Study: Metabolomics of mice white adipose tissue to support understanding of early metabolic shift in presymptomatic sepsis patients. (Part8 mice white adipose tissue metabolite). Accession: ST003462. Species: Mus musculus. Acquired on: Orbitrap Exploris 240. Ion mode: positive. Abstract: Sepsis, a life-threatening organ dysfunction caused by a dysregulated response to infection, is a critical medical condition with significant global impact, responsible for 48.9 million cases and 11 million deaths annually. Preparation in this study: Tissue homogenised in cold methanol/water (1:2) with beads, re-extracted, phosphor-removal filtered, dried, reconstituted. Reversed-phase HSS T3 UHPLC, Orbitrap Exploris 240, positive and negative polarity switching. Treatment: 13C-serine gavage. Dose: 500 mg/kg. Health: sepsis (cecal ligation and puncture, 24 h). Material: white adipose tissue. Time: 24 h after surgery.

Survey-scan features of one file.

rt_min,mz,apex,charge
1.22,74.060,1.3e6,-
1.22,125.001,1.2e6,-
1.22,153.092,8.0e5,-
1.22,358.034,6.5e5,-
1.22,553.169,5.5e5,-
1.22,285.070,4.7e5,-
1.22,124.998,4.1e5,-
1.22,71.073,2.8e5,-
1.22,357.027,2.1e5,-
1.22,140.143,1.9e5,-
1.22,130.046,1.8e5,-
1.23,523.199,1.2e6,-
1.23,170.092,1.1e6,-
1.23,198.124,7.5e5,-
1.23,262.104,7.2e5,-
1.23,247.986,4.5e5,-
1.23,180.087,4.1e5,-
1.23,85.028,2.1e5,-
1.23,76.076,1.8e5,-
1.23,163.060,1.6e5,-
1.24,104.071,1.4e6,-
1.24,301.152,1.0e6,-
1.24,145.050,1.7e5,-
1.25,160.097,8.4e5,-
1.25,234.108,4.4e5,-
1.26,227.114,8.4e5,-
1.26,122.027,4.8e5,-
1.26,90.091,2.4e5,-
1.28,105.104,1.1e6,-
1.28,203.053,6.9e5,-
1.28,207.207,5.7e5,-
1.28,237.181,3.8e5,-
1.28,219.027,1.8e5,-
1.28,249.072,1.8e5,-
1.28,243.183,1.6e5,-
1.29,257.147,1.0e6,-
1.29,203.086,6.4e5,-
1.29,156.042,2.6e5,-
1.29,222.183,2.1e5,-
1.29,205.082,2.0e5,-
1.29,244.093,1.9e5,-
1.30,119.084,8.1e5,-
1.30,140.068,2.5e5,-
1.30,150.113,2.0e5,-
1.30,257.247,2.0e5,-
1.31,176.103,5.0e5,-
1.31,159.076,4.7e5,-
1.31,207.098,2.6e5,-
1.31,166.053,2.0e5,-
1.32,173.042,1.2e6,-
1.32,363.235,5.7e5,-
1.32,146.081,2.9e5,-
1.33,168.087,4.2e5,-
1.33,150.076,1.9e5,-
1.33,164.128,1.7e5,-
1.34,218.114,1.4e6,-
1.34,138.055,1.2e6,-
1.34,465.169,9.6e5,-
1.34,168.066,9.1e5,-
1.34,222.097,8.6e5,-
1.34,198.089,7.7e5,-
1.34,177.087,7.0e5,-
1.34,144.066,3.7e5,-
1.34,126.055,3.6e5,-
1.34,104.071,1.8e5,-
1.36,140.118,3.1e5,-
1.36,319.198,2.0e5,-
1.36,112.087,2.0e5,-
1.36,220.082,1.9e5,-
1.37,104.071,6.5e5,-
1.37,170.092,5.3e5,-
1.37,90.055,4.8e5,-
1.37,144.102,4.4e5,-
1.37,87.044,2.6e5,-
1.37,86.060,2.1e5,-
1.37,276.167,1.9e5,-
1.38,115.037,5.9e5,-
1.38,192.980,5.0e5,-
1.38,204.098,1.6e5,-
1.39,69.137,1.4e6,-
1.39,172.166,1.3e6,-
1.39,114.055,9.1e5,-
1.39,111.148,7.8e5,-
1.39,288.248,5.5e5,-
1.39,193.151,3.8e5,-
1.39,73.969,3.5e5,-
1.39,68.130,2.9e5,-
1.39,66.116,2.7e5,-
1.39,118.943,2.0e5,-
1.39,129.102,1.8e5,-
1.40,341.331,1.5e6,-
1.40,163.110,1.2e6,-
1.40,323.217,1.1e6,-
1.40,203.086,7.3e5,-
1.40,89.964,6.0e5,-
1.40,279.191,4.4e5,-
1.40,191.102,2.4e5,-
1.40,275.135,2.2e5,-
1.40,66.115,1.9e5,-
1.40,119.959,1.9e5,-
1.40,68.129,1.8e5,-
1.41,85.028,1.1e6,-
1.41,88.076,8.3e5,-
1.41,188.176,5.0e5,-
1.42,248.124,2.9e5,-
1.42,263.087,2.5e5,-
1.42,404.214,1.8e5,-
1.42,134.961,1.6e5,-
1.43,247.042,1.1e6,-
1.43,235.092,5.0e5,-
1.43,224.076,4.0e5,-
1.43,263.016,3.8e5,-
1.43,189.039,2.8e5,-
1.43,242.087,2.7e5,-
1.44,146.165,2.4e5,-
1.44,76.076,1.7e5,-
1.46,278.128,4.5e5,-
1.46,304.161,2.5e5,-
1.46,360.150,2.3e5,-
1.47,260.053,7.3e5,1
1.47,161.092,7.0e5,-
1.47,144.065,5.3e5,-
1.47,205.082,2.7e5,-
1.47,221.113,2.6e5,-
1.48,465.169,8.9e5,1
1.48,215.995,6.2e5,-
1.48,162.076,6.0e5,-
1.48,400.116,5.7e5,-
1.48,285.053,2.3e5,-
1.48,231.134,1.8e5,-
1.49,137.071,8.1e5,1
1.49,168.066,5.5e5,1
1.49,120.066,5.2e5,-
1.50,191.103,1.0e6,1
1.50,189.135,6.7e5,-
1.50,218.114,2.2e5,-
1.50,219.134,2.1e5,-
1.51,405.009,1.7e5,-
1.51,177.956,1.7e5,-
1.52,74.096,2.2e5,-
1.53,111.055,3.5e5,-
1.53,447.067,3.2e5,-
1.53,192.123,1.7e5,-
1.55,147.076,1.1e6,-
1.55,345.078,7.3e5,-
1.55,448.135,3.5e5,-
1.55,154.059,2.1e5,-
1.55,317.065,1.7e5,-
1.55,115.063,1.7e5,-
1.55,299.055,1.6e5,-
1.56,246.181,1.5e6,1
1.56,191.103,1.2e6,-
1.56,286.105,8.6e5,1
1.56,162.956,5.9e5,-
1.56,134.027,5.6e5,-
1.56,232.001,5.0e5,-
1.56,276.155,4.3e5,-
1.56,102.055,4.3e5,-
1.56,276.119,4.2e5,-
1.56,317.193,3.9e5,-
1.56,249.156,3.0e5,-
1.56,218.113,2.9e5,-
1.56,163.940,2.8e5,-
1.56,83.060,2.7e5,-
1.56,88.022,2.6e5,-
1.56,252.144,2.5e5,-
1.56,244.166,2.4e5,-
1.56,241.129,2.1e5,-
1.56,187.071,2.0e5,-
1.56,405.198,1.8e5,-
1.56,250.086,1.8e5,-
1.56,205.082,1.8e5,-
1.56,546.203,1.7e5,-
1.56,72.961,1.6e5,-
1.57,201.087,1.1e6,-
1.57,249.108,8.4e5,-
1.57,148.060,4.3e5,-
1.57,80.049,3.8e5,-
1.57,298.151,2.4e5,-
1.57,172.992,1.8e5,-
1.58,260.197,2.3e5,-
1.59,104.107,1.2e6,-
1.59,215.016,4.1e5,1
1.59,255.145,2.6e5,-
1.59,169.097,1.6e5,-
1.60,114.066,5.2e5,-
1.60,193.064,3.0e5,-
1.61,361.165,1.2e6,1
1.61,459.184,1.1e6,-
1.61,80.049,4.3e5,-
1.61,513.104,4.1e5,-
1.61,132.958,1.6e5,-
1.62,521.106,7.1e5,1
1.62,277.103,6.3e5,1
1.62,252.078,4.9e5,-
1.62,302.026,2.7e5,-
1.62,292.018,2.2e5,1
1.62,132.102,2.0e5,-
1.62,268.052,1.7e5,-
1.63,259.093,4.5e5,1
1.63,246.090,1.6e5,-
1.66,104.107,7.7e5,-
1.67,217.118,3.0e5,-
1.67,224.076,2.5e5,1
1.68,217.068,2.5e5,-
1.68,163.060,2.3e5,-
1.69,188.115,9.8e5,2
1.69,375.224,7.4e5,1
1.69,80.049,5.3e5,-
1.71,74.096,9.3e5,1
1.73,117.959,1.5e6,-
1.73,248.113,1.5e6,1
1.73,89.964,6.6e5,1
1.74,69.045,3.8e5,1
1.74,375.199,1.7e5,1
1.75,127.073,8.5e5,-
1.75,80.049,7.9e5,-
1.78,187.108,1.0e6,1
1.78,317.193,4.5e5,1
1.78,179.128,2.6e5,2
1.79,232.129,7.9e5,1
1.79,357.250,2.3e5,-
1.79,173.092,1.7e5,-
1.80,216.140,8.5e5,2
1.80,375.710,3.6e5,2
1.80,203.223,3.2e5,1
1.80,360.224,2.4e5,-
1.80,431.272,1.9e5,-
1.81,324.059,7.4e5,1
1.81,229.118,3.2e5,-
1.81,112.051,2.3e5,-
1.82,255.098,7.0e5,1
1.82,218.011,6.0e5,-
1.82,123.055,4.7e5,1
1.82,253.129,3.2e5,-
1.82,369.188,3.0e5,-
1.82,289.085,2.9e5,-
1.82,160.133,1.9e5,-
1.84,405.155,4.3e5,-
1.84,389.104,2.7e5,-
1.84,406.163,2.1e5,-
1.84,176.164,1.6e5,-
1.85,278.153,2.8e5,1
1.86,177.087,3.8e5,-
1.87,104.071,1.2e6,-
1.87,122.071,7.8e5,-
1.87,80.053,4.2e5,-
1.87,144.048,2.9e5,-
1.87,347.204,2.1e5,-
1.87,80.053,1.7e5,-
1.88,222.112,1.1e6,1
1.88,289.187,3.7e5,-
1.88,374.215,1.6e5,-
1.89,245.113,5.5e5,-
1.89,256.275,5.1e5,-
1.89,167.091,5.1e5,1
1.89,180.069,3.5e5,-
1.89,140.143,2.2e5,-
1.89,213.016,2.1e5,-
1.89,383.105,2.0e5,-
1.89,255.145,1.7e5,-
1.91,267.137,1.3e6,1
1.91,246.156,6.7e5,-
1.91,69.045,3.1e5,-
1.91,185.128,2.7e5,2
1.91,369.250,2.7e5,1
1.91,114.091,2.2e5,-
1.92,134.081,7.4e5,-
1.93,84.044,7.0e5,1
1.94,289.187,3.0e5,-
1.94,132.958,2.9e5,-
1.95,173.092,3.5e5,1
1.96,180.087,4.5e5,1
1.96,145.050,4.5e5,1
1.96,246.181,4.4e5,1
1.96,375.199,2.9e5,-
1.96,85.028,2.1e5,-
1.96,411.147,1.6e5,-
1.98,223.148,3.3e5,2
1.98,163.060,1.9e5,-
2.00,272.172,2.3e5,-
2.02,118.086,1.0e6,-
2.02,231.170,5.7e5,1
2.02,317.218,2.5e5,1
2.04,388.230,8.6e5,1
2.04,233.150,2.8e5,-
2.04,264.873,2.5e5,-
2.04,263.889,2.0e5,-
2.04,150.969,1.6e5,-
2.07,232.166,3.6e5,1
2.07,102.055,2.9e5,-
2.07,374.240,1.7e5,1
2.10,190.964,1.1e6,1
2.10,189.073,4.4e5,1
2.10,144.958,2.3e5,-
2.10,162.969,2.3e5,-
2.10,308.899,2.1e5,1
2.11,347.229,1.6e5,1
2.13,264.101,3.2e5,-
2.14,146.118,2.5e5,1
2.14,161.130,2.3e5,-
2.16,114.091,2.1e5,-
2.16,147.076,1.8e5,-
2.16,119.959,1.6e5,-
2.17,73.969,3.1e5,-
2.17,189.123,1.9e5,-
2.17,230.113,1.8e5,-
2.18,118.086,1.1e6,-
2.22,112.050,6.9e5,-
2.23,141.959,1.8e5,-
2.24,112.051,1.5e6,1
2.24,308.064,4.4e5,1
2.27,235.640,3.0e5,2
2.29,118.086,9.1e5,-
2.29,186.112,2.3e5,-
2.33,102.055,2.2e5,-
2.34,249.983,3.0e5,-
2.34,353.029,2.0e5,-
2.39,114.091,1.9e5,-
2.40,237.090,1.7e5,-
2.42,274.187,1.1e6,1
2.46,260.160,1.8e5,-
2.47,73.969,3.5e5,-
2.48,260.197,9.1e5,1
2.48,161.092,7.4e5,1
2.48,179.048,6.0e5,1
2.48,362.010,4.2e5,1
2.48,330.073,2.3e5,-
2.52,118.086,8.9e5,-
2.57,118.086,9.3e5,-
2.60,218.113,3.0e5,1
2.60,200.103,2.5e5,1
2.60,201.087,2.1e5,1
2.62,84.044,6.0e5,1
2.67,86.096,2.5e5,1
2.67,306.159,1.9e5,1
2.68,116.071,3.5e5,1
2.72,260.197,1.0e6,1
2.74,229.155,8.1e5,1
2.78,269.161,4.0e5,1
2.82,124.039,1.9e5,-
2.84,347.229,1.6e5,1
2.93,192.159,1.7e5,1
2.94,215.648,3.1e5,2
2.94,310.176,1.9e5,1
3.04,247.129,1.4e6,1
3.04,118.086,9.3e5,-
3.09,72.081,3.5e5,1
3.10,204.087,3.7e5,1
3.12,186.076,1.6e5,1
3.18,212.113,2.7e5,1
3.18,163.060,1.8e5,1
3.19,135.969,4.2e5,-
3.19,176.972,2.2e5,-
3.20,118.086,9.3e5,-
3.25,306.159,4.0e5,1
3.29,191.103,2.6e5,1
3.33,139.050,4.6e5,1
3.34,278.117,4.3e5,1
3.34,266.075,2.7e5,1
3.35,118.086,9.2e5,-
3.37,251.106,3.9e5,1
3.40,118.086,9.0e5,-
3.47,389.214,2.8e5,1
3.49,118.086,9.0e5,-
3.49,246.145,5.3e5,1
3.49,263.889,2.7e5,1
3.50,89.964,8.0e5,-
3.50,264.873,3.2e5,1
3.54,152.057,8.7e5,1
3.55,175.108,5.4e5,1
3.55,72.081,2.0e5,-
3.57,107.070,5.3e5,1
3.57,89.060,3.0e5,1
3.62,118.086,8.9e5,-
3.68,136.062,1.2e6,1
3.76,186.058,3.7e5,1
3.78,246.145,6.6e5,1
3.82,87.100,3.6e5,-
3.83,69.070,2.7e5,-
3.84,232.027,3.4e5,1
3.84,99.080,2.9e5,1
3.90,218.139,1.6e6,1
3.95,118.086,1.0e6,-
3.99,375.235,1.2e6,1
4.02,242.089,7.7e5,1
4.02,337.241,1.7e5,-
4.02,478.398,1.7e5,-
4.04,189.123,5.7e5,1
4.04,73.969,3.2e5,-
4.04,477.391,2.8e5,-
4.05,95.153,1.5e6,1
4.07,140.152,3.2e5,-
4.07,94.147,1.7e5,-
4.08,260.172,2.6e5,1
4.10,118.086,1.1e6,-
4.12,150.055,1.0e6,1
4.12,168.066,9.5e5,1
4.12,89.964,7.0e5,-
4.12,177.956,1.6e5,-
